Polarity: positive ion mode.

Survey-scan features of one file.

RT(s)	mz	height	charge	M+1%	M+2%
247	837.272	1.5e5	2	59	-
247	665.413	1.5e5	-	-	-
247	837.523	1.4e5	-	-	-
247	556.855	1.3e5	3	76	-
247	666.607	9.6e4	-	-	-
247	827.508	9.5e4	2	55	-
247	558.680	9.0e4	-	-	-
247	558.509	8.9e4	-	-	-
247	561.528	8.8e4	-	-	-
247	837.021	8.6e4	1	49	54
247	562.178	8.4e4	1	42	-
247	665.221	7.6e4	-	-	-
247	554.019	7.0e4	-	-	-
247	670.019	7.0e4	-	-	-
247	670.222	6.9e4	-	-	-
247	666.407	6.8e4	-	-	-
247	673.427	2.8e5	-	-	-
247	673.628	2.4e5	-	-	-
247	682.432	2.3e5	-	-	-
247	674.415	1.9e5	1	47	-
247	572.356	1.8e5	3	57	-
247	565.019	1.7e5	3	59	-
247	848.281	1.5e5	2	55	-
247	673.225	1.5e5	-	-	-
247	673.825	1.3e5	-	-	-
247	674.218	1.3e5	1	47	-
247	682.030	1.3e5	-	-	-
247	564.850	1.3e5	3	123	-
247	557.512	1.1e5	3	134	-
247	564.031	1.0e5	3	152	-
247	565.851	9.7e4	3	62	-
247	838.513	9.1e4	2	51	-
247	674.818	8.6e4	1	38	-
247	571.365	8.5e4	2	110	-
247	562.185	8.2e4	1	43	-
247	683.623	7.9e4	1	44	-
247	674.026	7.7e4	-	-	-
247	561.354	7.5e4	-	-	-
247	678.823	7.4e4	-	-	-
247	682.832	6.5e4	-	-	-
